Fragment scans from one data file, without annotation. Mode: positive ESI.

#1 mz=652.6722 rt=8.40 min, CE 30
mass/charge, relative abundance
59.061, 70
71.086, 40
88.087, 45
88.113, 217
281.295, 202
282.279, 677
299.306, 112
309.326, 151
310.310, 653
327.336, 88
479.554, 21
494.483, 20
565.516, 39
565.567, 1000
571.493, 23
607.392, 27

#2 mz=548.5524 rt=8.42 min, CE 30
mass/charge, relative abundance
59.061, 1000
97.082, 56
195.123, 57
280.198, 59
288.331, 61
309.328, 70
343.092, 70
492.546, 67

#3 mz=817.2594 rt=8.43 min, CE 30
mass/charge, relative abundance
59.061, 1000
296.316, 21

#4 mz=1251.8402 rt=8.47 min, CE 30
mass/charge, relative abundance
122.910, 91
178.136, 57
278.911, 84
279.727, 66
312.743, 65
495.719, 76
524.472, 66
752.516, 72
866.172, 74
868.294, 66
1028.343, 70
1251.839, 1000

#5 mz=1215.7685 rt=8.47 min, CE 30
mass/charge, relative abundance
135.083, 46
135.089, 8
203.107, 6
203.143, 10
219.174, 76
259.169, 24
260.173, 14
301.178, 12
303.934, 14
303.955, 6
357.204, 6
369.203, 24
427.246, 12
631.397, 15
703.418, 17
733.429, 12
937.581, 41
994.613, 8
1159.703, 7
1200.751, 6
1215.768, 1000

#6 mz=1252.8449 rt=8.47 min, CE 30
mass/charge, relative abundance
124.972, 48
142.168, 47
557.051, 53
640.457, 48
677.882, 55
980.471, 60
1030.169, 57
1252.853, 1000

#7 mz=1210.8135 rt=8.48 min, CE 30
mass/charge, relative abundance
163.112, 33
188.083, 39
203.107, 164
217.159, 21
219.174, 55
259.169, 1000
415.175, 23
1007.587, 28

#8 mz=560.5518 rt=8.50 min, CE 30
mass/charge, relative abundance
59.061, 1000

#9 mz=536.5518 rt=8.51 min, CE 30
mass/charge, relative abundance
59.061, 1000

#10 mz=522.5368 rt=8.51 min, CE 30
mass/charge, relative abundance
53.958, 388
59.061, 517
69.070, 318
79.975, 338
92.000, 396
209.207, 807
268.299, 1000
420.820, 393

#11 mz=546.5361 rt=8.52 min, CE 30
mass/charge, relative abundance
54.925, 914
148.155, 897
163.204, 962
430.869, 887
449.285, 1000
512.774, 975
537.313, 916

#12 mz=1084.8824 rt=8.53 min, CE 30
mass/charge, relative abundance
83.086, 42
97.102, 27
228.232, 21
240.269, 191
256.263, 21
268.300, 154
327.078, 122
383.141, 139
439.204, 156
478.458, 29
478.499, 1000
495.266, 296
551.328, 98
607.391, 276

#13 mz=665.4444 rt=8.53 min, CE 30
mass/charge, relative abundance
59.061, 1000

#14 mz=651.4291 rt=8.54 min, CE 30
mass/charge, relative abundance
58.974, 146
59.061, 1000
62.903, 151
84.116, 135
170.816, 129
454.367, 180
562.776, 160
651.430, 516

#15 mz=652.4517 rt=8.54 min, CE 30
mass/charge, relative abundance
55.029, 30
57.071, 127
59.061, 78
59.076, 20
71.086, 21
74.078, 24
88.113, 44
113.869, 21
282.279, 86
309.326, 29
310.310, 94
327.078, 276
344.116, 23
383.141, 334
439.203, 366
495.266, 849
495.308, 34
537.315, 34
551.329, 317
565.567, 122
607.392, 1000
625.165, 26
646.793, 20
652.449, 190

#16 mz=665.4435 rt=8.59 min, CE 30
mass/charge, relative abundance
59.061, 1000

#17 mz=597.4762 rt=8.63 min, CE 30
mass/charge, relative abundance
59.061, 1000
60.065, 25
66.083, 21
133.085, 21
231.755, 23
282.279, 72
283.282, 52
348.779, 25
389.774, 25
534.761, 25

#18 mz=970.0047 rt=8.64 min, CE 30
mass/charge, relative abundance
69.071, 34
71.086, 25
81.071, 33
83.086, 35
95.086, 38
97.102, 28
109.102, 29
256.264, 75
266.285, 188
466.499, 1000
504.515, 549

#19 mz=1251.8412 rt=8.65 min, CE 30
mass/charge, relative abundance
245.841, 39
276.321, 48
334.086, 39
357.255, 36
360.761, 37
415.419, 41
608.123, 46
872.226, 48
1070.375, 40
1251.840, 1000

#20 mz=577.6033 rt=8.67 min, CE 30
mass/charge, relative abundance
57.071, 69
59.061, 27
67.055, 25
69.071, 30
71.086, 23
74.097, 1000
81.070, 40
83.086, 28
95.086, 44
97.102, 26
266.284, 154
504.514, 317

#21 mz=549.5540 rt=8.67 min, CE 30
mass/charge, relative abundance
59.061, 260
90.076, 170
168.913, 181
222.047, 155
266.284, 650
504.516, 1000
504.553, 182

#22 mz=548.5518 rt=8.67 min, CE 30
mass/charge, relative abundance
66.981, 164
69.961, 236
108.136, 198
116.996, 173
266.284, 364
320.225, 180
344.876, 172
350.108, 199
361.805, 178
369.135, 196
504.514, 1000

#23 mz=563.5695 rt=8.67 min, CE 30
mass/charge, relative abundance
59.061, 1000
60.065, 63
60.081, 42
266.285, 23
504.514, 55

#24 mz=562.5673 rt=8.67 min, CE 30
mass/charge, relative abundance
59.061, 1000

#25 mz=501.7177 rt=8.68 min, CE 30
mass/charge, relative abundance
78.027, 412
115.882, 444
209.205, 1000
222.071, 426

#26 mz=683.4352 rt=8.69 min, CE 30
mass/charge, relative abundance
59.061, 1000
62.988, 22
96.995, 21
155.187, 22
171.905, 25
229.869, 25
298.118, 24
371.055, 25
513.970, 24
568.006, 22
585.603, 21
588.872, 22
595.451, 24
632.289, 23
634.811, 24
678.056, 27

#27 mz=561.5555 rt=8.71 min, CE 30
mass/charge, relative abundance
58.892, 32
59.061, 1000
60.064, 60
82.050, 40
133.957, 38
209.202, 78
315.003, 33

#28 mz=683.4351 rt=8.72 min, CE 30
mass/charge, relative abundance
59.061, 1000
78.006, 24
93.117, 26
114.945, 25
182.844, 31
184.236, 32
188.040, 29
195.154, 29
329.278, 31
363.962, 31
456.171, 29

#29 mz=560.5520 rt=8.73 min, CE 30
mass/charge, relative abundance
59.061, 1000

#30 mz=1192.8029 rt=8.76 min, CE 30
mass/charge, relative abundance
188.083, 40
203.107, 183
259.169, 1000
1007.587, 29

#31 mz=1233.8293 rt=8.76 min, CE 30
mass/charge, relative abundance
92.017, 46
95.973, 42
142.956, 52
164.001, 53
177.862, 49
327.664, 51
509.575, 48
1233.832, 1000

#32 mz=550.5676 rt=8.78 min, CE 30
mass/charge, relative abundance
59.061, 1000
209.206, 38

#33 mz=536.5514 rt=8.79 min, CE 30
mass/charge, relative abundance
59.061, 1000
67.079, 156
93.949, 145
94.997, 151
146.903, 190
159.803, 151
167.848, 169
209.204, 373
222.972, 192
252.823, 192
476.988, 172

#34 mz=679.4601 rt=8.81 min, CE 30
mass/charge, relative abundance
59.061, 1000
661.419, 23

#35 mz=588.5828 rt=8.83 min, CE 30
mass/charge, relative abundance
59.061, 1000

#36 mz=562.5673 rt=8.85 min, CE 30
mass/charge, relative abundance
59.061, 1000
88.113, 23

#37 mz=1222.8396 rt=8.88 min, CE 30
mass/charge, relative abundance
135.869, 33
135.876, 7
163.112, 6
219.175, 11
305.702, 10
563.228, 8
731.418, 6
1222.845, 1000

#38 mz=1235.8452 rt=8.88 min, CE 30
mass/charge, relative abundance
114.064, 23
308.727, 21
326.382, 20
335.701, 20
349.659, 24
496.185, 21
691.893, 25
823.453, 21
1235.846, 1000

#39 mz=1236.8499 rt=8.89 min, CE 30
mass/charge, relative abundance
90.061, 34
129.975, 31
147.033, 32
148.855, 33
339.668, 33
349.188, 37
387.106, 34
537.976, 39
717.747, 35
721.792, 34
854.869, 35
1236.862, 1000

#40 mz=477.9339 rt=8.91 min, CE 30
mass/charge, relative abundance
52.946, 356
59.061, 398
161.909, 367
209.204, 1000
228.012, 423
277.218, 428
